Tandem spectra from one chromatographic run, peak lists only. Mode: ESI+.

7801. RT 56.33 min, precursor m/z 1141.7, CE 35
{914.5, 2}; {1010.6, 5}; {1011.8, 2}; {1053.7, 2}; {1054.6, 2}
{1081.7, 100}; {1082.7, 57}; {1083.7, 22}; {1084.7, 6}; {1113.8, 2}
{1121.7, 38}; {1122.6, 21}; {1123.7, 9}; {1124.8, 3}

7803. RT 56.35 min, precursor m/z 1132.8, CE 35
{665.4, 2}; {1043.3, 3}; {1101.5, 100}; {1102.6, 2}

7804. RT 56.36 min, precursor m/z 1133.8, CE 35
{892.5, 2}; {1043.4, 3}; {1044.4, 3}; {1101.4, 100}; {1102.5, 50}

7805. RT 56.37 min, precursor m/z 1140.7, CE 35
{1010.5, 5}; {1011.6, 3}; {1053.7, 3}; {1054.7, 3}; {1081.6, 100}
{1082.7, 47}; {1083.7, 21}; {1084.7, 9}; {1111.7, 3}; {1121.7, 30}
{1122.7, 26}; {1123.7, 9}; {1124.8, 4}

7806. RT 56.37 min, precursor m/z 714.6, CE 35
{534.4, 19}; {552.3, 2}; {573.5, 12}; {574.5, 6}; {601.6, 3}
{696.4, 100}; {697.5, 7}

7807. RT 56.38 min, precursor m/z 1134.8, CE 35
{1044.5, 2}; {1101.5, 100}; {1102.5, 84}; {1103.5, 20}

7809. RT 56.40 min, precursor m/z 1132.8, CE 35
{665.4, 4}; {1043.5, 5}; {1083.7, 3}; {1101.5, 100}; {1102.6, 3}

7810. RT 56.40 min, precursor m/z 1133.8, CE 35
{1043.6, 3}; {1101.5, 100}; {1102.5, 49}

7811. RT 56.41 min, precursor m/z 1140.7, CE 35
{1010.5, 4}; {1011.6, 4}; {1053.4, 3}; {1054.4, 3}; {1081.7, 100}
{1082.7, 57}; {1083.7, 21}; {1084.7, 8}; {1111.9, 2}; {1121.7, 38}
{1122.7, 22}; {1123.7, 5}; {1124.7, 3}

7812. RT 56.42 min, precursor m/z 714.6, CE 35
{534.4, 15}; {573.4, 9}; {574.5, 3}; {600.5, 2}; {696.4, 100}
{697.5, 3}

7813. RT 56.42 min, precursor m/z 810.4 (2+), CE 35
{666.2, 12}; {680.0, 66}; {681.1, 12}; {722.7, 23}; {727.6, 8}
{736.6, 100}; {737.5, 29}; {787.9, 14}; {788.5, 18}; {1065.5, 13}
{1164.5, 28}; {1165.6, 15}; {1221.6, 11}; {1222.7, 10}

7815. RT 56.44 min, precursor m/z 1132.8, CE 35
{665.3, 4}; {1043.6, 4}; {1101.5, 100}; {1102.6, 3}

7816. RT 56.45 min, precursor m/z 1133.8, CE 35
{1043.4, 3}; {1101.5, 100}; {1102.6, 49}

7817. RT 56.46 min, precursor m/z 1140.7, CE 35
{879.4, 2}; {1010.6, 5}; {1053.6, 3}; {1054.7, 2}; {1081.6, 100}
{1082.7, 62}; {1083.7, 19}; {1084.8, 6}; {1111.8, 3}; {1121.7, 38}
{1122.7, 21}; {1123.7, 9}

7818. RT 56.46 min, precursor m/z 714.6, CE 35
{516.5, 2}; {534.5, 18}; {552.0, 3}; {573.4, 6}; {696.4, 100}
{697.4, 3}

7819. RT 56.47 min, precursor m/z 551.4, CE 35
{221.3, 23}; {223.3, 29}; {237.2, 24}; {267.4, 20}; {277.1, 18}
{283.4, 16}; {307.4, 15}; {345.5, 19}; {375.2, 16}; {411.5, 21}
{429.5, 18}; {495.4, 22}; {533.5, 100}; {534.5, 23}

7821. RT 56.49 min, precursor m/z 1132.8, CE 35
{1043.5, 4}; {1101.5, 100}; {1102.4, 3}

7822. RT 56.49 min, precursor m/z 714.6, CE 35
{516.5, 3}; {534.4, 15}; {552.1, 3}; {573.5, 6}; {574.5, 2}
{601.4, 2}; {696.4, 100}; {697.3, 4}

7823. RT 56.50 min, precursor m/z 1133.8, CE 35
{1043.5, 3}; {1101.5, 100}; {1102.6, 48}

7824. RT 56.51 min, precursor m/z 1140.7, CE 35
{1010.6, 6}; {1011.6, 3}; {1053.7, 2}; {1054.6, 2}; {1081.6, 100}
{1082.6, 55}; {1083.7, 24}; {1084.9, 2}; {1111.8, 3}; {1121.6, 33}
{1122.6, 24}; {1123.7, 10}; {1124.8, 2}

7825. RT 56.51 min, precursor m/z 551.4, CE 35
{187.2, 48}; {209.2, 28}; {211.3, 32}; {223.3, 26}; {237.3, 34}
{265.4, 28}; {293.4, 30}; {345.3, 47}; {359.4, 35}; {411.5, 30}
{429.5, 48}; {495.4, 58}; {533.5, 100}; {534.7, 25}

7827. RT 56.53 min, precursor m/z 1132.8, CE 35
{665.3, 2}; {892.5, 2}; {1043.5, 4}; {1083.7, 3}; {1101.4, 100}

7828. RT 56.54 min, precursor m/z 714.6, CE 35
{516.6, 3}; {534.4, 16}; {552.2, 2}; {573.4, 5}; {696.3, 100}
{697.5, 3}

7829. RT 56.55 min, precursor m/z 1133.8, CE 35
{1043.4, 3}; {1101.5, 100}; {1102.5, 44}

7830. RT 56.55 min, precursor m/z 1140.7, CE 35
{1010.6, 6}; {1011.6, 3}; {1053.7, 4}; {1081.6, 100}; {1082.7, 60}
{1083.6, 25}; {1084.7, 6}; {1111.8, 4}; {1121.8, 38}; {1122.7, 23}
{1123.6, 8}

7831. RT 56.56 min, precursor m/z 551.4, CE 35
{175.3, 62}; {209.3, 35}; {223.4, 38}; {253.2, 25}; {303.4, 27}
{324.2, 26}; {335.3, 29}; {345.4, 59}; {411.4, 47}; {429.0, 31}
{443.4, 24}; {467.5, 27}; {495.3, 45}; {533.7, 100}

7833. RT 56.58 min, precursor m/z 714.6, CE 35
{516.7, 2}; {534.4, 16}; {573.5, 3}; {696.4, 100}; {697.3, 2}

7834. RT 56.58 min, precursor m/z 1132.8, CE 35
{665.3, 3}; {1043.5, 4}; {1101.4, 100}; {1102.1, 2}

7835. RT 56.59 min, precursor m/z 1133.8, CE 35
{1043.3, 2}; {1101.5, 100}; {1102.5, 44}

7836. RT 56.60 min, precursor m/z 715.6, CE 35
{534.5, 18}; {535.5, 5}; {552.2, 5}; {573.4, 4}; {575.5, 4}
{696.4, 100}; {697.4, 38}

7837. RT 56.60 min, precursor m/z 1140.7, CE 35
{1010.6, 5}; {1011.8, 3}; {1053.6, 5}; {1054.7, 3}; {1081.1, 8}
{1081.7, 100}; {1082.7, 63}; {1083.7, 22}; {1084.6, 7}; {1121.7, 37}
{1122.7, 23}; {1123.6, 9}; {1124.8, 4}

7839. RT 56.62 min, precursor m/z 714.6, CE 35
{516.6, 3}; {534.4, 14}; {552.2, 2}; {573.4, 6}; {696.4, 100}
{697.4, 3}

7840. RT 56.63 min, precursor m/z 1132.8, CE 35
{665.4, 3}; {1043.5, 4}; {1101.4, 100}; {1102.5, 4}

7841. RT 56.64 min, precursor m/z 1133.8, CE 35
{1043.5, 3}; {1044.5, 3}; {1101.5, 100}; {1102.5, 44}

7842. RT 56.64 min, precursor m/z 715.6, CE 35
{534.5, 18}; {535.5, 5}; {552.2, 3}; {573.5, 29}; {574.5, 8}
{575.5, 24}; {696.4, 100}; {697.4, 42}

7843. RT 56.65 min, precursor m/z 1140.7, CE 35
{1010.6, 6}; {1011.6, 2}; {1053.6, 4}; {1054.7, 2}; {1081.6, 100}
{1082.7, 57}; {1083.6, 20}; {1084.8, 6}; {1111.8, 3}; {1121.7, 37}
{1122.7, 23}; {1123.7, 9}

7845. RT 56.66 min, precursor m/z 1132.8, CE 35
{665.5, 2}; {1043.5, 4}; {1083.7, 3}; {1101.5, 100}; {1102.4, 3}

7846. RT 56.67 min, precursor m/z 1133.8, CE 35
{665.4, 2}; {1043.4, 3}; {1044.4, 2}; {1101.5, 100}; {1102.5, 41}

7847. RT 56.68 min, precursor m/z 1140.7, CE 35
{1010.5, 4}; {1053.6, 5}; {1081.7, 100}; {1082.7, 59}; {1083.7, 17}
{1084.6, 6}; {1111.7, 3}; {1121.6, 37}; {1122.7, 27}; {1123.8, 6}

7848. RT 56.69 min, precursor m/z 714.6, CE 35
{516.5, 3}; {534.5, 16}; {573.5, 30}; {574.6, 10}; {696.4, 100}
{697.5, 3}

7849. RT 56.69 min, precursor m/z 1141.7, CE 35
{1010.8, 3}; {1011.6, 3}; {1053.7, 4}; {1081.7, 100}; {1082.7, 58}
{1083.7, 33}; {1084.6, 5}; {1111.7, 3}; {1112.7, 2}; {1121.7, 41}
{1122.7, 27}; {1123.7, 11}; {1124.8, 4}

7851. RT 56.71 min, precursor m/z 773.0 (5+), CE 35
{753.6, 7}; {754.3, 2}; {895.2, 3}; {905.2, 9}; {924.2, 4}
{929.8, 24}; {930.6, 3}; {934.8, 3}; {935.5, 2}; {937.3, 4}
{938.3, 6}; {939.2, 3}; {941.8, 100}

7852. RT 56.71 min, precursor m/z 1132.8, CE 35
{665.4, 2}; {966.2, 3}; {970.3, 4}; {1043.6, 5}; {1101.4, 100}
{1102.5, 4}

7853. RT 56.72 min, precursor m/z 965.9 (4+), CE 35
{904.4, 21}; {919.8, 100}; {920.5, 26}; {941.1, 41}; {942.0, 33}
{944.1, 22}; {951.5, 22}; {1201.2, 30}; {1206.5, 50}; {1215.7, 46}
{1216.4, 73}; {1217.0, 43}; {1255.0, 41}; {1255.8, 56}

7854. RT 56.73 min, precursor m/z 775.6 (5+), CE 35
{750.1, 3}; {894.5, 3}; {927.4, 12}; {930.2, 8}; {931.0, 3}
{936.5, 3}; {937.3, 35}; {938.8, 3}; {941.5, 11}; {942.4, 40}
{944.5, 4}; {945.2, 100}; {952.0, 22}; {952.9, 6}

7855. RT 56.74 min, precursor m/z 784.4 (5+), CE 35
{746.0, 4}; {759.7, 4}; {761.7, 4}; {764.9, 5}; {905.8, 4}
{943.9, 24}; {944.7, 7}; {948.8, 5}; {949.8, 6}; {951.6, 8}
{952.7, 5}; {955.9, 100}; {956.6, 36}; {957.6, 3}

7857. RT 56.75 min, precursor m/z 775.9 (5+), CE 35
{756.1, 8}; {926.7, 10}; {927.4, 13}; {930.3, 21}; {936.9, 45}
{937.8, 18}; {941.2, 8}; {941.9, 10}; {942.5, 57}; {944.2, 8}
{944.9, 100}; {945.7, 38}; {951.8, 31}; {952.6, 6}

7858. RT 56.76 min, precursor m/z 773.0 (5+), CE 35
{753.8, 6}; {904.9, 3}; {905.6, 2}; {930.0, 18}; {934.7, 4}
{937.8, 3}; {938.5, 5}; {941.9, 100}

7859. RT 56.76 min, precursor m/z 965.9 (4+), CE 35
{904.8, 28}; {919.8, 89}; {920.6, 39}; {941.7, 51}; {951.1, 38}
{1154.2, 44}; {1193.4, 28}; {1206.3, 43}; {1216.1, 86}; {1216.7, 100}
{1217.6, 25}; {1249.8, 28}; {1254.9, 32}; {1255.6, 57}

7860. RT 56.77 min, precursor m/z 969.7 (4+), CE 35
{918.6, 31}; {920.4, 23}; {923.0, 45}; {940.1, 26}; {943.1, 22}
{1139.1, 43}; {1139.9, 20}; {1186.4, 32}; {1191.8, 40}; {1201.3, 100}
{1202.2, 79}; {1203.0, 31}; {1217.5, 23}; {1259.2, 37}

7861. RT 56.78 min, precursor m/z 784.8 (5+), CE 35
{764.5, 2}; {765.2, 9}; {919.2, 3}; {931.0, 3}; {938.3, 4}
{941.4, 2}; {943.5, 6}; {944.2, 18}; {945.1, 5}; {948.9, 4}
{951.4, 3}; {952.3, 7}; {955.5, 11}; {956.2, 100}

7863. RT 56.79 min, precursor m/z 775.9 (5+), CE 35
{761.4, 4}; {927.3, 9}; {929.9, 5}; {930.7, 6}; {936.7, 22}
{937.4, 18}; {938.2, 5}; {940.5, 5}; {941.5, 8}; {942.4, 31}
{945.0, 100}; {946.1, 11}; {951.4, 8}; {952.2, 18}

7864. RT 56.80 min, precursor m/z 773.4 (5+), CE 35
{753.3, 8}; {754.2, 7}; {905.2, 9}; {912.5, 4}; {917.1, 4}
{923.8, 11}; {929.7, 28}; {930.3, 20}; {934.7, 7}; {935.5, 4}
{937.2, 9}; {938.0, 6}; {941.5, 100}; {942.2, 71}

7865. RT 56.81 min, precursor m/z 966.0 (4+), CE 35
{919.8, 88}; {920.6, 34}; {941.3, 32}; {941.9, 30}; {942.5, 22}
{950.9, 23}; {1154.0, 24}; {1183.1, 22}; {1206.2, 24}; {1215.9, 100}
{1216.8, 49}; {1239.1, 25}; {1254.8, 48}; {1255.8, 45}

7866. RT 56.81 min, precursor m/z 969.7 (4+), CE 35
{920.8, 21}; {923.2, 62}; {924.1, 19}; {940.1, 29}; {943.0, 18}
{945.1, 19}; {947.0, 27}; {951.6, 19}; {1139.3, 20}; {1191.9, 22}
{1201.1, 51}; {1201.7, 100}; {1202.7, 24}; {1259.5, 21}

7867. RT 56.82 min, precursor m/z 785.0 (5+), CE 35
{765.1, 10}; {905.5, 2}; {919.2, 3}; {938.1, 4}; {939.3, 4}
{943.9, 16}; {944.5, 11}; {948.9, 4}; {950.0, 3}; {951.4, 6}
{952.1, 6}; {953.0, 4}; {955.6, 46}; {956.4, 100}

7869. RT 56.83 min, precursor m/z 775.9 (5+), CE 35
{754.0, 4}; {924.4, 3}; {926.6, 4}; {927.5, 8}; {930.4, 14}
{936.9, 22}; {937.7, 13}; {938.7, 4}; {941.5, 6}; {942.3, 48}
{944.5, 8}; {945.2, 100}; {951.5, 4}; {952.3, 21}

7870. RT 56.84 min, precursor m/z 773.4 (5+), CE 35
{730.7, 2}; {753.7, 8}; {904.7, 3}; {905.5, 4}; {924.2, 3}
{929.7, 16}; {930.6, 6}; {934.8, 3}; {937.2, 4}; {937.9, 5}
{938.7, 3}; {941.1, 10}; {942.0, 100}

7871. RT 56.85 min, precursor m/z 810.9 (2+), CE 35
{666.1, 16}; {667.0, 6}; {680.1, 65}; {681.1, 12}; {722.7, 18}
{727.8, 10}; {736.7, 100}; {737.6, 25}; {788.2, 16}; {1065.6, 10}
{1066.6, 7}; {1164.6, 21}; {1165.6, 11}; {1221.7, 10}

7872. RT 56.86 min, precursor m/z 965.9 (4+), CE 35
{913.1, 36}; {919.7, 81}; {920.5, 33}; {941.2, 48}; {942.0, 43}
{944.6, 30}; {951.2, 32}; {1154.9, 33}; {1201.5, 49}; {1206.7, 35}
{1215.7, 57}; {1216.4, 36}; {1217.0, 95}; {1255.3, 100}

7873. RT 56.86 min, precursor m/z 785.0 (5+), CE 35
{765.0, 12}; {905.3, 2}; {919.1, 5}; {931.1, 2}; {937.6, 3}
{938.6, 5}; {944.0, 25}; {944.8, 6}; {949.2, 4}; {951.5, 6}
{952.6, 6}; {955.5, 17}; {956.2, 100}

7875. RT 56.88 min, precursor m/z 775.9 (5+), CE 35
{926.9, 11}; {927.7, 6}; {930.3, 15}; {936.7, 14}; {937.4, 26}
{938.2, 5}; {940.4, 5}; {941.2, 9}; {942.3, 55}; {944.4, 10}
{945.1, 100}; {946.2, 5}; {951.6, 10}; {952.3, 21}

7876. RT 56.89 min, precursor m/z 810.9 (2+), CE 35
{665.8, 10}; {666.5, 10}; {679.8, 37}; {680.6, 37}; {722.5, 12}
{723.1, 10}; {736.7, 100}; {737.6, 19}; {787.9, 10}; {788.8, 13}
{793.7, 10}; {1164.6, 19}; {1165.6, 11}; {1221.6, 9}

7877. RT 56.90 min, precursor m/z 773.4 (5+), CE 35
{753.7, 10}; {895.2, 3}; {905.0, 8}; {909.4, 3}; {917.0, 4}
{923.8, 5}; {929.7, 27}; {930.5, 6}; {934.1, 3}; {934.9, 8}
{937.3, 8}; {938.3, 9}; {941.3, 28}; {942.0, 100}

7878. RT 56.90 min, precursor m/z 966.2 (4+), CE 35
{913.1, 27}; {916.8, 23}; {919.7, 79}; {920.5, 71}; {941.4, 69}
{942.1, 48}; {1161.3, 22}; {1201.2, 25}; {1206.5, 59}; {1215.6, 46}
{1216.3, 100}; {1217.2, 61}; {1255.0, 100}; {1255.8, 27}

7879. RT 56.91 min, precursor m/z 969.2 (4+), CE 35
{913.2, 37}; {921.1, 34}; {922.9, 100}; {923.6, 64}; {942.5, 35}
{951.9, 37}; {1187.0, 42}; {1201.1, 84}; {1201.8, 24}; {1202.4, 88}
{1217.3, 24}; {1224.1, 25}; {1245.2, 29}; {1254.8, 29}

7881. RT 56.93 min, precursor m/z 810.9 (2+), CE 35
{666.1, 18}; {679.8, 37}; {680.6, 33}; {722.7, 14}; {736.6, 100}
{737.6, 22}; {788.1, 17}; {793.4, 5}; {1065.6, 8}; {1066.7, 5}
{1164.6, 19}; {1165.6, 12}; {1221.6, 10}; {1222.6, 6}

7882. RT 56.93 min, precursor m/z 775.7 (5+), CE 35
{749.6, 6}; {750.5, 5}; {754.1, 8}; {927.0, 6}; {927.7, 7}
{930.1, 19}; {936.8, 19}; {937.5, 22}; {940.7, 5}; {941.5, 15}
{942.2, 86}; {944.3, 6}; {945.2, 100}; {952.0, 23}

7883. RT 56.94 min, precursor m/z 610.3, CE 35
{195.2, 16}; {236.2, 9}; {365.2, 12}; {366.1, 5}; {368.4, 10}
{396.5, 9}; {397.3, 98}; {398.3, 28}; {436.3, 14}; {448.3, 100}
{449.3, 24}; {450.3, 5}; {577.4, 26}; {578.4, 8}

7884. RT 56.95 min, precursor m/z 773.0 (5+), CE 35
{753.6, 9}; {905.2, 9}; {923.8, 4}; {929.4, 8}; {930.0, 16}
{934.5, 6}; {937.7, 3}; {938.3, 4}; {939.2, 2}; {941.1, 4}
{941.9, 100}

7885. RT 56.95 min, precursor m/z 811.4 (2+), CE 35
{665.9, 9}; {666.6, 9}; {679.8, 34}; {680.6, 38}; {722.7, 16}
{736.6, 100}; {737.6, 22}; {787.9, 10}; {788.6, 10}; {793.2, 9}
{1164.6, 20}; {1165.6, 14}; {1221.7, 10}; {1222.6, 8}

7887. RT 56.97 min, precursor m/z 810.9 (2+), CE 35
{665.9, 11}; {666.7, 13}; {680.1, 69}; {681.1, 14}; {722.6, 19}
{727.7, 7}; {736.6, 100}; {737.6, 20}; {788.1, 16}; {793.7, 6}
{1065.5, 8}; {1164.6, 19}; {1165.6, 12}; {1221.6, 10}

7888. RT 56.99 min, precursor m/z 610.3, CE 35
{174.2, 4}; {195.2, 18}; {236.2, 9}; {365.2, 14}; {366.3, 5}
{368.3, 12}; {396.5, 11}; {397.3, 92}; {398.3, 30}; {436.2, 14}
{448.3, 100}; {449.3, 28}; {577.3, 22}; {578.4, 8}

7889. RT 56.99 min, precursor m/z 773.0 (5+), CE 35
{748.1, 4}; {753.5, 9}; {905.0, 7}; {912.5, 3}; {916.8, 3}
{923.8, 6}; {929.6, 22}; {930.5, 8}; {934.0, 2}; {934.9, 3}
{937.3, 5}; {938.3, 11}; {941.6, 100}; {942.4, 33}

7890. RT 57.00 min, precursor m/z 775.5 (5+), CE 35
{754.1, 8}; {756.0, 7}; {927.0, 7}; {930.2, 16}; {936.8, 41}
{937.5, 13}; {938.9, 6}; {940.3, 7}; {942.3, 86}; {944.4, 13}
{945.2, 100}; {946.4, 6}; {951.9, 29}; {952.9, 9}

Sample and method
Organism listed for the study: Glycine max
Mass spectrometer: LTQ-FT (Thermo Fisher Scientific)
This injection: cultivar: Koitozairai; tissue: green seed; organism: Glycine max
Study: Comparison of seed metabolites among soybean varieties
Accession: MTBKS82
